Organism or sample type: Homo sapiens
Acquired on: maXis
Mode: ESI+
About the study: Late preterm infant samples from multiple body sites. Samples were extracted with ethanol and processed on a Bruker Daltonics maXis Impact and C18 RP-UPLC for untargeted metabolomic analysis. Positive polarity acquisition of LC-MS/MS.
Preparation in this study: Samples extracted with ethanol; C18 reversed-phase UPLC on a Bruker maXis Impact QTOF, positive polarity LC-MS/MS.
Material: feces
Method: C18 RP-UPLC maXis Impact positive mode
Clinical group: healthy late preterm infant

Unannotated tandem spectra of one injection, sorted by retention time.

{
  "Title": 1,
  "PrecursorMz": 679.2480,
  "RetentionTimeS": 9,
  "mass": [337.1049, 338.1085, 365.1353, 366.1381, 367.1403],
  "i": [47, 12, 100, 21, 5]
}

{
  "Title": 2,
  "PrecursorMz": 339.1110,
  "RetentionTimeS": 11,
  "mass": [105.0347, 149.0564, 163.0757, 212.9775, 337.1044, 339.1117],
  "i": [20, 3, 17, 3, 100, 4]
}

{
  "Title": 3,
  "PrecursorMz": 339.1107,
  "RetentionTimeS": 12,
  "mass": [105.0338, 149.0616, 163.0755, 215.0259, 337.1054, 339.1106],
  "i": [27, 5, 26, 3, 100, 4]
}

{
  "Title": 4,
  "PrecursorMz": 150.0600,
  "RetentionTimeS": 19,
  "mass": [77.0390, 84.0451, 95.0489, 96.0518, 102.0551, 105.0359, 106.0389],
  "i": [20, 4, 35, 5, 2, 100, 11]
}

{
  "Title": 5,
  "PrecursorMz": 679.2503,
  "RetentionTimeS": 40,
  "mass": [337.1057, 338.1072, 365.1362, 366.1389, 367.1426],
  "i": [50, 12, 100, 25, 4]
}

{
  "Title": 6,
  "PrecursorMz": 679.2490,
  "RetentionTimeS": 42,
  "mass": [337.1039, 338.1082, 365.1351, 366.1392, 367.1419],
  "i": [58, 11, 100, 20, 4]
}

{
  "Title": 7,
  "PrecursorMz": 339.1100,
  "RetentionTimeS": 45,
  "mass": [105.0348, 149.0602, 163.0742, 337.1051],
  "i": [22, 4, 12, 100]
}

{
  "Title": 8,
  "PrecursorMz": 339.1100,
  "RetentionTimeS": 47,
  "mass": [105.0332, 121.0653, 163.0746, 337.1043, 339.1096],
  "i": [23, 4, 18, 100, 6]
}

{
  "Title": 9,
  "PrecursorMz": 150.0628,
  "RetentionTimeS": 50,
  "mass": [77.0395, 95.0487, 96.0525, 105.0120, 105.0346, 106.0383, 150.0603],
  "i": [17, 24, 3, 3, 100, 6, 2]
}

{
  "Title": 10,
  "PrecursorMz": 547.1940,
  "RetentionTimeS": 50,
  "mass": [233.0786, 234.0813, 337.1036, 338.1083, 339.1102],
  "i": [15, 2, 100, 20, 2]
}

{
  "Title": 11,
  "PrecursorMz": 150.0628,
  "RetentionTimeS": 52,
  "mass": [77.0396, 95.0495, 96.0518, 105.0346, 106.0396, 122.0194],
  "i": [16, 30, 2, 100, 6, 3]
}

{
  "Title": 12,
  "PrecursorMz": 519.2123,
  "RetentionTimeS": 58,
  "mass": [146.0600, 159.0903, 164.1059, 188.0699, 189.0729, 205.0969, 230.1384, 277.1913, 307.2015, 467.2490],
  "i": [15, 5, 6, 100, 15, 22, 26, 7, 11, 8]
}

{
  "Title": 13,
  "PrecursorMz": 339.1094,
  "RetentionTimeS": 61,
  "mass": [105.0335, 110.0702, 120.0806, 142.0514, 146.0608, 156.0778, 163.0742, 188.0715, 215.0223, 337.1033],
  "i": [32, 19, 21, 6, 5, 24, 16, 12, 5, 100]
}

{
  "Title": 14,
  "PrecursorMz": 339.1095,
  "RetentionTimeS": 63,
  "mass": [105.0340, 110.0716, 120.0812, 142.0501, 146.0600, 156.0769, 163.0743, 188.0714, 337.1025, 339.1081],
  "i": [22, 10, 24, 4, 11, 19, 19, 10, 100, 5]
}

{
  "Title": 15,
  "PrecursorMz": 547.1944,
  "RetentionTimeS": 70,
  "mass": [233.0783, 337.1035, 338.1083, 339.1068],
  "i": [16, 100, 22, 3]
}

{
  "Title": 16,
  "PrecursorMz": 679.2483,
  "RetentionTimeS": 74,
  "mass": [337.1031, 338.1060, 365.1355, 366.1398, 367.1432],
  "i": [53, 9, 100, 19, 3]
}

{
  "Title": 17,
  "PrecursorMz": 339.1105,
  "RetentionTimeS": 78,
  "mass": [105.0341, 163.0748, 167.0199, 337.1028, 339.1074],
  "i": [27, 21, 4, 100, 8]
}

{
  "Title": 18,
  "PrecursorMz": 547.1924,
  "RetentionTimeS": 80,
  "mass": [233.0780, 337.1039, 338.1083, 339.1053],
  "i": [18, 100, 22, 2]
}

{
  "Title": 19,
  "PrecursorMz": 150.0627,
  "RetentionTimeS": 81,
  "mass": [77.0401, 78.0437, 95.0489, 96.0537, 105.0342, 106.0367],
  "i": [17, 4, 27, 3, 100, 5]
}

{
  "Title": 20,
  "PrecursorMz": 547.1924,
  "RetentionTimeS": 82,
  "mass": [233.0774, 337.1036, 338.1078, 339.1075],
  "i": [14, 100, 21, 3]
}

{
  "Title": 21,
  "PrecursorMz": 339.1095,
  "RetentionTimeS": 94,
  "mass": [105.0321, 120.0806, 156.0749, 163.0746, 215.0274, 337.1040, 339.1116],
  "i": [22, 7, 14, 20, 5, 100, 4]
}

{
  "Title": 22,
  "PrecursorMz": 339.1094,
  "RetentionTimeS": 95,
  "mass": [105.0329, 110.0697, 120.0796, 156.0746, 163.0731, 337.1032, 339.1136],
  "i": [27, 5, 8, 11, 24, 100, 4]
}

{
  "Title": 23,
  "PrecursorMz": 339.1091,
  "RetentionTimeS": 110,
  "mass": [105.0329, 163.0744, 215.0223, 285.0704, 337.1053, 339.1092],
  "i": [26, 14, 4, 4, 100, 8]
}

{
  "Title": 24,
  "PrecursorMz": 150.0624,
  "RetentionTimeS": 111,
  "mass": [77.0385, 78.0414, 95.0493, 105.0350, 106.0424, 150.0650],
  "i": [29, 3, 48, 100, 6, 3]
}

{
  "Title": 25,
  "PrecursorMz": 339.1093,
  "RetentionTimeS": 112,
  "mass": [105.0329, 163.0734, 215.0208, 337.1034],
  "i": [29, 22, 4, 100]
}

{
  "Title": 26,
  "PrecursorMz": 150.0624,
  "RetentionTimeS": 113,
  "mass": [77.0395, 95.0491, 96.0547, 105.0340, 106.0384],
  "i": [18, 32, 3, 100, 11]
}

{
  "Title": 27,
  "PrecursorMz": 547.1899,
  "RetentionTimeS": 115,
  "mass": [233.0781, 234.0827, 337.0324, 337.1032, 338.1061, 339.1115],
  "i": [19, 3, 2, 100, 25, 2]
}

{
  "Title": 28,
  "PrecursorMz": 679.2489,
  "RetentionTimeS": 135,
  "mass": [337.1027, 338.1064, 365.1343, 366.1370, 367.1382],
  "i": [55, 11, 100, 18, 4]
}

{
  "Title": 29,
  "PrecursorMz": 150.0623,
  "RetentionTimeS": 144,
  "mass": [77.0392, 95.0487, 105.0336, 106.0382, 122.0176],
  "i": [31, 28, 100, 8, 3]
}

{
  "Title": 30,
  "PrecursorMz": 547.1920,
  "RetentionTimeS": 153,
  "mass": [213.1220, 233.0778, 337.1028, 338.1066],
  "i": [3, 14, 100, 21]
}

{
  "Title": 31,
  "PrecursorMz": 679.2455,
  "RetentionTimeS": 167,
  "mass": [337.1026, 338.1052, 365.1336, 366.1364, 367.1417, 391.0851],
  "i": [46, 8, 100, 21, 2, 2]
}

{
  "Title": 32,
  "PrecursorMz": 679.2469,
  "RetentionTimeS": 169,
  "mass": [337.0500, 337.1031, 338.1071, 365.1340, 366.1371, 367.1394],
  "i": [2, 55, 10, 100, 22, 3]
}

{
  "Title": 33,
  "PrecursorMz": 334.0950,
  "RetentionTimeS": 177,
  "mass": [105.0329, 149.0585, 150.0617, 197.0071, 215.0202],
  "i": [26, 100, 10, 3, 2]
}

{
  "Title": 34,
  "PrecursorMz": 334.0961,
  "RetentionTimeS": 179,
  "mass": [105.0333, 106.0335, 149.0588, 150.0623, 215.0206],
  "i": [28, 2, 100, 11, 3]
}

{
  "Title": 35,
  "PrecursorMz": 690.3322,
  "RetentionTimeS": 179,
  "mass": [213.1218, 214.1242, 248.0921, 311.1030, 329.1161, 347.1258, 365.1350, 394.1783, 424.1884, 478.2214],
  "i": [100, 7, 8, 8, 14, 10, 8, 5, 6, 6]
}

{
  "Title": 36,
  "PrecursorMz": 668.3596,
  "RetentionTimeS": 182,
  "mass": [196.1324, 277.1881, 305.1843, 307.2025, 317.1844, 335.1965, 422.2621, 423.2672, 434.2621, 452.2701],
  "i": [34, 60, 38, 24, 20, 22, 100, 22, 24, 42]
}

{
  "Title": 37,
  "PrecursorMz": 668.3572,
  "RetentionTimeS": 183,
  "mass": [196.1317, 277.1902, 305.1860, 307.1997, 422.2622, 423.2679, 434.2640, 452.2736, 453.2754, 622.0247],
  "i": [17, 50, 39, 27, 100, 21, 15, 45, 13, 24]
}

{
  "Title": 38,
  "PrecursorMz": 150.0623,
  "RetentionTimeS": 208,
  "mass": [77.0392, 95.0494, 105.0352, 106.0366, 150.0615],
  "i": [20, 33, 100, 11, 5]
}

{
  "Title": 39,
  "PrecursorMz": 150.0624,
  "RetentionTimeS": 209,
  "mass": [77.0380, 95.0488, 96.0540, 105.0340, 106.0368],
  "i": [21, 39, 4, 100, 8]
}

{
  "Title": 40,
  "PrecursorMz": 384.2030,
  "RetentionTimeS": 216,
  "mass": [89.0600, 105.0316, 133.0870, 149.0591, 215.0157, 381.6964, 382.1971, 384.2019],
  "i": [22, 14, 19, 15, 11, 18, 20, 100]
}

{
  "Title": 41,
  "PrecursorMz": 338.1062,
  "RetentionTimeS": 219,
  "mass": [105.0333, 149.0589, 197.0071, 215.0174, 338.1053],
  "i": [52, 18, 25, 17, 100]
}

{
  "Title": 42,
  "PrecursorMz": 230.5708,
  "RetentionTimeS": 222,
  "mass": [77.0394, 95.0491, 105.0335, 106.0361, 149.0587, 160.9907, 179.0005, 197.0115, 215.0218, 216.0251],
  "i": [9, 11, 100, 8, 39, 12, 32, 62, 82, 9]
}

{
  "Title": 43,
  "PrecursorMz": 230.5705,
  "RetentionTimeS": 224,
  "mass": [77.0397, 95.0489, 105.0337, 106.0377, 149.0589, 150.0626, 160.9906, 179.0008, 197.0116, 215.0215],
  "i": [10, 15, 100, 11, 48, 11, 15, 32, 61, 92]
}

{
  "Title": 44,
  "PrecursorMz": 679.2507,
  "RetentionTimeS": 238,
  "mass": [133.0861, 337.1037, 338.1075, 339.1083, 365.1349, 366.1380, 367.1384, 391.0834],
  "i": [2, 47, 10, 3, 100, 20, 3, 2]
}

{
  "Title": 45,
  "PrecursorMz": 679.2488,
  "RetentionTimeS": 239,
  "mass": [337.1035, 338.1059, 365.1344, 366.1364, 367.1396],
  "i": [48, 10, 100, 22, 3]
}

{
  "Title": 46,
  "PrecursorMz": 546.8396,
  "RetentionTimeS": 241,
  "mass": [89.0594, 133.0842, 213.1229, 233.0773, 310.1584, 337.1037, 338.1053],
  "i": [3, 3, 3, 17, 4, 100, 18]
}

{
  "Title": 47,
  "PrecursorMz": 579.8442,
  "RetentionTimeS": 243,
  "mass": [89.0584, 126.0222, 133.0860, 144.0774, 177.1118, 221.1397, 267.1593, 337.1039, 337.2520, 462.2695],
  "i": [74, 40, 100, 79, 82, 58, 45, 64, 65, 73]
}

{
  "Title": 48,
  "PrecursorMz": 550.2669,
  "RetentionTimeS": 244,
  "mass": [213.1231, 214.1251, 225.0676, 233.0768, 234.0797, 337.1032, 338.1076, 339.1083, 469.1561, 487.1646],
  "i": [24, 3, 17, 12, 4, 100, 27, 4, 6, 13]
}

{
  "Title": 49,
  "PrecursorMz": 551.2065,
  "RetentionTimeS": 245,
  "mass": [213.1222, 213.9697, 225.0675, 226.0689, 233.0748, 337.1044, 338.1059, 339.1101, 469.1584, 487.1672],
  "i": [100, 10, 56, 11, 16, 49, 92, 17, 16, 29]
}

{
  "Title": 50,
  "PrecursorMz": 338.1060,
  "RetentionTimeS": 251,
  "mass": [105.0337, 193.0134, 197.0120, 215.0241, 285.0648, 336.2550, 338.1047],
  "i": [15, 17, 21, 23, 12, 17, 100]
}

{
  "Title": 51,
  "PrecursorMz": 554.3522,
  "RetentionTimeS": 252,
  "mass": [130.0861, 167.1171, 200.1625, 268.2013, 296.1954, 297.1975, 324.1907, 409.2822, 437.2761, 554.3531],
  "i": [10, 15, 11, 13, 100, 16, 39, 10, 8, 21]
}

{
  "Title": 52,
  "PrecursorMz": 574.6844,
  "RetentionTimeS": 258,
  "mass": [89.0596, 133.0859, 177.1135, 233.0766, 261.1070, 285.0616, 337.1017, 338.1078, 365.1329, 366.1385],
  "i": [15, 12, 6, 6, 23, 5, 50, 14, 100, 19]
}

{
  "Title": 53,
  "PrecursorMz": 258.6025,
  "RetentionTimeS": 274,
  "mass": [95.0492, 105.0335, 106.0363, 160.9920, 163.0751, 164.0766, 178.9999, 197.0130, 215.0213, 216.0280],
  "i": [4, 100, 9, 4, 31, 5, 10, 14, 29, 3]
}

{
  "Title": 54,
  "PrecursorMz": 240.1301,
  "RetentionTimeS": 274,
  "mass": [77.0395, 95.0484, 105.0332, 106.0367, 163.0747, 164.0780],
  "i": [3, 6, 100, 11, 24, 3]
}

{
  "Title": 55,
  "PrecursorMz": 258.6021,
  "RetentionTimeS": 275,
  "mass": [105.0338, 106.0366, 160.9939, 163.0746, 164.0767, 179.0012, 197.0092, 215.0216, 216.0280],
  "i": [100, 7, 6, 37, 6, 9, 22, 29, 3]
}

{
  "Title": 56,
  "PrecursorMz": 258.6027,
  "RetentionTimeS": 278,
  "mass": [105.0336, 106.0369, 160.9906, 163.0742, 164.0793, 179.0012, 197.0117, 198.0160, 215.0217, 216.0265],
  "i": [100, 11, 12, 35, 6, 28, 56, 5, 87, 9]
}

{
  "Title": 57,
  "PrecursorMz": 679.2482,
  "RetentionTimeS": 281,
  "mass": [337.1033, 338.1057, 353.2283, 365.1357, 366.1379, 367.1386, 369.1915, 387.2043],
  "i": [47, 10, 6, 100, 25, 2, 3, 8]
}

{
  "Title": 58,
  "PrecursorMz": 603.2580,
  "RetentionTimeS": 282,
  "mass": [259.0912, 261.1099, 262.1119, 299.1395, 300.1379, 337.1063, 365.1355, 366.1376, 367.1388, 387.2060],
  "i": [5, 28, 6, 6, 3, 6, 100, 19, 4, 9]
}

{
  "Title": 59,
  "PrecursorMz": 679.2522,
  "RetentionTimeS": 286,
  "mass": [337.1030, 338.1047, 365.1352, 366.1387, 367.1378],
  "i": [48, 9, 100, 24, 2]
}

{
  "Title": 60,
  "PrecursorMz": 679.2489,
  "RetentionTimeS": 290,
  "mass": [337.1034, 338.1062, 365.1348, 366.1389, 367.1433],
  "i": [54, 11, 100, 24, 3]
}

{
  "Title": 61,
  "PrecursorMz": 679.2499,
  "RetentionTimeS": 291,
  "mass": [337.1042, 338.1066, 365.1345, 366.1388, 367.1414],
  "i": [53, 8, 100, 24, 3]
}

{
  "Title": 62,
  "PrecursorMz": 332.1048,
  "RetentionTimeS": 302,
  "mass": [105.0331, 149.0591, 150.0624],
  "i": [19, 100, 10]
}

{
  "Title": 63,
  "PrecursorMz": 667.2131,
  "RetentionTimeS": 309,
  "mass": [337.1040, 338.1068, 353.0985, 354.1027, 355.1047],
  "i": [50, 8, 100, 19, 3]
}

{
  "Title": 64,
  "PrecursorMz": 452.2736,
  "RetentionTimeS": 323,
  "mass": [149.0600, 194.0905, 194.1176, 195.1205, 215.0181, 239.1379, 279.2053, 280.2086, 307.2021, 308.2015],
  "i": [4, 3, 100, 14, 3, 12, 14, 3, 37, 5]
}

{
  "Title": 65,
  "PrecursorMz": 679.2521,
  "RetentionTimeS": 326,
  "mass": [337.1047, 338.1045, 365.1360, 366.1378],
  "i": [50, 8, 100, 22]
}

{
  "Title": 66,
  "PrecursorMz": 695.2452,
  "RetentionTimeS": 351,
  "mass": [337.1035, 338.1017, 365.1352, 381.0859, 381.1314, 382.1316, 383.1381, 693.4382],
  "i": [23, 3, 3, 4, 100, 19, 4, 6]
}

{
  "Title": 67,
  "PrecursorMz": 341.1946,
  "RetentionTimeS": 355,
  "mass": [95.0485, 105.0333, 106.0375, 163.0757, 164.0778, 215.0217, 339.1071, 341.1926],
  "i": [6, 100, 5, 83, 6, 5, 6, 12]
}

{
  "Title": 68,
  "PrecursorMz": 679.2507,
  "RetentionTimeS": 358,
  "mass": [337.1053, 338.1075, 339.1066, 365.1355, 366.1398, 367.1418, 501.3573],
  "i": [51, 10, 2, 100, 19, 3, 6]
}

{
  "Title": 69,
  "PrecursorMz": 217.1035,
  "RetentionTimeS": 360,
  "mass": [77.0393, 95.0498, 105.0340, 106.0382, 160.9902, 179.0019, 180.0028, 197.0123, 198.0150, 215.0228],
  "i": [8, 10, 64, 6, 14, 37, 3, 68, 6, 100]
}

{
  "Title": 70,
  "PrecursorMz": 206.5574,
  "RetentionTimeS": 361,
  "mass": [77.0401, 95.0492, 105.0340, 106.0365, 117.0023, 150.9848, 160.9910, 179.0014, 197.0121],
  "i": [10, 25, 100, 6, 10, 15, 18, 40, 84]
}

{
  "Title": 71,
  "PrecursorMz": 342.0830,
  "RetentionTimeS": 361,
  "mass": [105.0338, 106.0366, 149.0596, 150.9841, 163.0756, 168.9943, 195.0105, 212.9842, 238.9996, 283.0259],
  "i": [100, 7, 64, 23, 13, 8, 9, 16, 15, 21]
}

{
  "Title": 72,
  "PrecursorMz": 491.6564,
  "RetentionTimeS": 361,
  "mass": [105.0337, 149.0596, 215.0228, 285.0642, 334.0965, 335.0994, 371.0803, 389.0903, 475.1067, 476.1103],
  "i": [38, 59, 10, 9, 100, 12, 12, 9, 28, 8]
}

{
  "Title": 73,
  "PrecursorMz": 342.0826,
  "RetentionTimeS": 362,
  "mass": [105.0338, 106.0368, 149.0598, 150.9842, 163.0753, 168.9943, 195.0098, 212.9844, 238.9997, 283.0265],
  "i": [100, 6, 62, 17, 9, 7, 9, 15, 15, 15]
}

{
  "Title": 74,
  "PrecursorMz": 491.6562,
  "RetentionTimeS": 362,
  "mass": [105.0339, 149.0598, 215.0225, 285.0643, 334.0967, 335.0994, 371.0803, 389.0907, 475.1067, 476.1100],
  "i": [40, 63, 11, 9, 100, 12, 12, 10, 29, 8]
}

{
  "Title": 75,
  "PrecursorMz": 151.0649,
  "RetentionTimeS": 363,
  "mass": [77.0397, 78.0429, 95.0497, 96.0530, 105.0356, 106.0386, 149.0596],
  "i": [27, 3, 36, 4, 100, 18, 18]
}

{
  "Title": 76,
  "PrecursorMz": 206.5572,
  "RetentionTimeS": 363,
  "mass": [77.0399, 95.0491, 105.0337, 106.0370, 150.9823, 160.9899, 179.0026, 197.0120, 198.0175],
  "i": [18, 21, 100, 5, 6, 14, 41, 74, 5]
}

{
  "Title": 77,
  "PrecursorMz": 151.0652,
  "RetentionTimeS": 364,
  "mass": [77.0398, 78.0426, 95.0496, 96.0527, 105.0353, 106.0381, 149.0597],
  "i": [23, 3, 36, 4, 100, 17, 17]
}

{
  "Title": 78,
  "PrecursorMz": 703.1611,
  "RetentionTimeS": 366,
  "mass": [149.0592, 215.0241, 285.0643, 389.0460, 390.0513, 391.0430, 407.0569, 408.0611, 409.0545, 410.0569],
  "i": [7, 5, 5, 16, 4, 5, 100, 20, 32, 5]
}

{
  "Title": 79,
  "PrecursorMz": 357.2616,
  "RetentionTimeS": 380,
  "mass": [105.0338, 149.0626, 163.0745, 215.0187, 249.0660, 355.2788, 357.2608],
  "i": [28, 8, 15, 5, 5, 9, 100]
}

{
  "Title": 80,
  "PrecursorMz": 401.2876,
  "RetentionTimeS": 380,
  "mass": [105.0336, 149.0597, 179.0044, 197.0135, 215.0256, 285.0680, 371.0822, 399.0691, 399.3070, 401.2878],
  "i": [5, 9, 4, 7, 17, 5, 3, 4, 9, 100]
}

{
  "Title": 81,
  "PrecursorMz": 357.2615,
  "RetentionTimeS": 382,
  "mass": [105.0342, 163.0732, 197.0173, 311.1912, 355.2808, 357.2607],
  "i": [26, 13, 4, 4, 12, 100]
}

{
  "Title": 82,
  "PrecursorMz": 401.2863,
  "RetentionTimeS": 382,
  "mass": [105.0350, 149.0601, 163.0742, 179.0008, 197.0114, 215.0228, 285.0638, 345.1442, 399.3089, 401.2871],
  "i": [4, 11, 5, 4, 8, 11, 3, 4, 3, 100]
}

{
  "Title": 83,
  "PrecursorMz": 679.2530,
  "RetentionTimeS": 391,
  "mass": [337.1053, 338.1100, 365.1368, 366.1399, 367.1417],
  "i": [49, 9, 100, 21, 3]
}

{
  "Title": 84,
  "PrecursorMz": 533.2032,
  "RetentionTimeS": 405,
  "mass": [105.0339, 163.0757, 164.0792, 215.0228, 301.1101, 362.1287, 399.1121, 503.1396, 504.1425, 521.1488],
  "i": [82, 100, 13, 13, 30, 84, 47, 75, 26, 30]
}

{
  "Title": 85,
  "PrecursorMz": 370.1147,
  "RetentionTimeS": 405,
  "mass": [95.0517, 105.0343, 106.0368, 163.0760, 164.0787, 209.0249, 212.9843, 253.0157, 254.0163, 317.0154],
  "i": [5, 100, 6, 36, 5, 4, 3, 10, 3, 4]
}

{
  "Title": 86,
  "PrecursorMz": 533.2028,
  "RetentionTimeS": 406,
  "mass": [105.0339, 163.0758, 215.0226, 301.1097, 362.1286, 381.1015, 399.1125, 503.1391, 504.1421, 521.1481],
  "i": [94, 100, 15, 28, 69, 14, 51, 70, 24, 29]
}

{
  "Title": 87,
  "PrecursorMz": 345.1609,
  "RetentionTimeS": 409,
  "mass": [105.0341, 106.0374, 163.0759, 164.0792],
  "i": [100, 7, 95, 12]
}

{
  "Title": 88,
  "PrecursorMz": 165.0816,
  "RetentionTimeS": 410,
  "mass": [77.0398, 78.0436, 95.0495, 96.0538, 105.0356, 106.0382, 163.0762],
  "i": [32, 2, 38, 4, 100, 16, 3]
}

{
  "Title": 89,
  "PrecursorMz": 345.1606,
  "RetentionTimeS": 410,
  "mass": [105.0340, 106.0374, 163.0757, 164.0790],
  "i": [100, 8, 92, 11]
}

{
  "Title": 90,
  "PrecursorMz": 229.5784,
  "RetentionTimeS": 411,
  "mass": [77.0375, 95.0490, 105.0345, 131.0008, 160.9901, 179.0029, 189.0467, 197.0125, 215.0230, 216.0244],
  "i": [7, 9, 83, 5, 15, 23, 5, 54, 100, 5]
}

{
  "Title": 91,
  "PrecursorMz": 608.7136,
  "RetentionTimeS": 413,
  "mass": [89.0613, 133.0868, 144.0770, 166.0915, 177.1144, 247.2072, 291.2306, 407.2058, 451.2290, 495.2559],
  "i": [64, 100, 54, 52, 70, 76, 39, 53, 39, 36]
}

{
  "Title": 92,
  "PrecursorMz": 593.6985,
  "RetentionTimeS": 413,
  "mass": [89.0609, 121.0644, 133.0870, 144.0784, 166.0913, 177.1128, 247.2067, 407.2056, 451.2298, 495.2578],
  "i": [49, 29, 100, 27, 34, 54, 52, 29, 50, 32]
}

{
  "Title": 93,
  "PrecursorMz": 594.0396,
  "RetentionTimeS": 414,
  "mass": [89.0611, 121.0665, 133.0870, 144.0793, 166.0912, 177.1141, 247.2084, 407.2091, 451.2354, 495.2589],
  "i": [57, 29, 100, 53, 26, 80, 58, 38, 50, 24]
}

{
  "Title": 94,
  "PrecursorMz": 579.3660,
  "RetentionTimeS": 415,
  "mass": [89.0617, 121.0655, 133.0869, 144.0788, 177.1131, 247.2079, 363.1822, 407.2050, 451.2346, 495.2621],
  "i": [58, 31, 100, 40, 62, 53, 30, 48, 47, 33]
}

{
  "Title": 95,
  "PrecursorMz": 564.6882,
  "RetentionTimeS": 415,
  "mass": [89.0607, 121.0659, 133.0870, 144.0784, 177.1128, 247.2061, 291.2344, 407.2083, 451.2339, 495.2588],
  "i": [79, 53, 100, 40, 57, 55, 39, 56, 70, 38]
}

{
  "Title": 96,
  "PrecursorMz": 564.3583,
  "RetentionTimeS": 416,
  "mass": [89.0624, 121.0670, 133.0884, 144.0814, 165.0948, 177.1170, 247.2118, 407.2134, 451.2398, 495.2671],
  "i": [65, 41, 100, 43, 27, 59, 53, 36, 57, 42]
}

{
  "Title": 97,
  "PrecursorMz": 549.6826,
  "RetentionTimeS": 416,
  "mass": [89.0627, 121.0682, 133.0895, 144.0800, 177.1164, 247.2104, 337.1136, 407.2137, 451.2423, 495.2655],
  "i": [80, 64, 100, 41, 56, 54, 45, 53, 47, 42]
}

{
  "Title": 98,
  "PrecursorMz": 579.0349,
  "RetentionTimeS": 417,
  "mass": [89.0621, 121.0666, 133.0892, 144.0804, 177.1161, 247.2122, 337.2123, 407.2129, 451.2382, 495.2672],
  "i": [68, 44, 100, 40, 76, 56, 41, 56, 53, 35]
}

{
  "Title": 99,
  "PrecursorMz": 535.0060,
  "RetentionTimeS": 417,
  "mass": [89.0625, 121.0677, 133.0890, 165.0948, 177.1173, 247.2134, 337.2113, 407.2152, 451.2421, 495.2691],
  "i": [69, 94, 100, 42, 71, 53, 34, 54, 62, 53]
}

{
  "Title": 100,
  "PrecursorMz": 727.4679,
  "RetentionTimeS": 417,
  "mass": [89.0635, 133.0909, 144.0818, 166.0969, 177.1183, 247.2144, 291.2424, 724.4564, 724.9619, 727.4634],
  "i": [7, 13, 4, 4, 6, 8, 5, 5, 5, 100]
}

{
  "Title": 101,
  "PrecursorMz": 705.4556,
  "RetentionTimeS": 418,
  "mass": [89.0637, 133.0910, 144.0821, 177.1191, 247.2146, 291.2424, 365.1489, 702.4406, 702.9462, 705.4498],
  "i": [5, 12, 5, 6, 7, 5, 10, 7, 5, 100]
}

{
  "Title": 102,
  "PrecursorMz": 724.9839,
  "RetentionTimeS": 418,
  "mass": [89.0633, 121.0690, 133.0908, 144.0825, 166.0970, 177.1184, 247.2144, 291.2419, 407.2189, 495.2739],
  "i": [52, 23, 100, 32, 29, 49, 58, 53, 24, 21]
}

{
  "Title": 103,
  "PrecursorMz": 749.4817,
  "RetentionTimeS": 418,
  "mass": [89.0630, 133.0907, 144.0830, 177.1186, 247.2146, 291.2421, 407.2202, 746.4681, 746.9782, 749.4777],
  "i": [6, 12, 6, 8, 8, 6, 4, 6, 5, 100]
}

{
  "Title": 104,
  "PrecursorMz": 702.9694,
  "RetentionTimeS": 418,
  "mass": [89.0633, 121.0692, 133.0907, 144.0825, 166.0963, 177.1191, 247.2145, 291.2433, 365.1475, 407.2188],
  "i": [51, 28, 100, 34, 32, 53, 74, 51, 30, 28]
}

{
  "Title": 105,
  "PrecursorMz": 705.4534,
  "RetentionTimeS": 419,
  "mass": [89.0630, 133.0912, 144.0827, 177.1190, 247.2153, 291.2437, 365.1505, 702.4426, 702.9458, 705.4511],
  "i": [4, 9, 5, 5, 6, 4, 7, 7, 4, 100]
}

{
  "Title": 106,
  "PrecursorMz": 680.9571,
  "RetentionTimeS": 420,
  "mass": [89.0638, 133.0908, 144.0826, 166.0974, 177.1190, 247.2145, 291.2422, 337.1174, 365.1497, 366.1530],
  "i": [22, 36, 13, 11, 19, 25, 19, 40, 100, 21]
}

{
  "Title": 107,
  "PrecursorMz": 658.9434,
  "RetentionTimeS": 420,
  "mass": [89.0635, 121.0692, 133.0910, 144.0825, 166.0965, 177.1188, 247.2142, 291.2435, 407.2187, 451.2464],
  "i": [55, 32, 100, 37, 25, 52, 75, 49, 23, 30]
}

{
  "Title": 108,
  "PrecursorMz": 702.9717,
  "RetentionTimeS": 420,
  "mass": [89.0637, 121.0692, 133.0905, 144.0826, 166.0960, 177.1195, 247.2155, 291.2434, 365.1521, 451.2433],
  "i": [66, 26, 100, 30, 31, 53, 71, 55, 44, 24]
}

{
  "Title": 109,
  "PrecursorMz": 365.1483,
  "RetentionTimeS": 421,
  "mass": [105.0400, 215.0317, 243.1080, 275.1624, 293.1681, 335.0178, 365.1487],
  "i": [9, 5, 7, 11, 7, 4, 100]
}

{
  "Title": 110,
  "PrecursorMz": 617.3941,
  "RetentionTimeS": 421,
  "mass": [89.0631, 133.0907, 144.0826, 177.1178, 247.2150, 291.2422, 540.0245, 614.3845, 614.8846, 617.3928],
  "i": [5, 7, 4, 5, 6, 4, 7, 9, 7, 100]
}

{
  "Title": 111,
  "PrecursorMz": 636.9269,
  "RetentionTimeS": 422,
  "mass": [89.0637, 121.0685, 133.0905, 144.0819, 166.0965, 177.1188, 247.2135, 291.2423, 337.1163, 451.2437],
  "i": [42, 37, 100, 40, 29, 58, 71, 48, 32, 29]
}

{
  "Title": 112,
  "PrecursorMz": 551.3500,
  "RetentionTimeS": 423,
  "mass": [89.0628, 121.0673, 133.0902, 144.0809, 177.1185, 247.2157, 548.3384, 548.8408, 549.3419, 551.3481],
  "i": [6, 5, 8, 3, 4, 5, 14, 8, 7, 100]
}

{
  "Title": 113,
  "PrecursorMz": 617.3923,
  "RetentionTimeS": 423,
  "mass": [133.0905, 177.1183, 247.2130, 291.2401, 478.0020, 540.0207, 558.0337, 614.3827, 614.8823, 617.3896],
  "i": [7, 5, 6, 4, 6, 17, 5, 8, 6, 100]
}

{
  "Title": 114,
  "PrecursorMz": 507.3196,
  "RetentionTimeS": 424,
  "mass": [89.0626, 121.0673, 133.0892, 144.0829, 247.2152, 495.2672, 504.3112, 504.8122, 505.3079, 507.3206],
  "i": [7, 5, 12, 5, 8, 4, 15, 11, 5, 100]
}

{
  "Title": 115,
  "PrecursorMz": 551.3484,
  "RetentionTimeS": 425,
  "mass": [89.0620, 121.0697, 133.0897, 144.0811, 177.1163, 247.2127, 548.3391, 548.8395, 549.3449, 551.3480],
  "i": [5, 7, 8, 4, 7, 5, 13, 10, 3, 100]
}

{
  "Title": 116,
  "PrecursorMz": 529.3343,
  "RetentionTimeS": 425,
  "mass": [121.0683, 133.0882, 144.0821, 177.1204, 341.3145, 342.3158, 526.3234, 526.8277, 527.3293, 529.3336],
  "i": [7, 7, 5, 5, 19, 7, 11, 13, 8, 100]
}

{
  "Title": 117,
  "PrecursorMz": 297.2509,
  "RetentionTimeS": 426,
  "mass": [81.0734, 93.0733, 95.0885, 107.0897, 109.1047, 135.1215, 153.1304, 169.1640, 183.1434, 215.0309],
  "i": [21, 12, 33, 12, 15, 8, 8, 35, 100, 9]
}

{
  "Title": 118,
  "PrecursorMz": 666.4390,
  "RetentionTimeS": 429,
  "mass": [89.0615, 133.0900, 144.0815, 177.1176, 333.1979, 663.4221, 663.4824, 663.9308, 664.4862, 666.4369],
  "i": [5, 8, 4, 6, 3, 4, 12, 4, 4, 100]
}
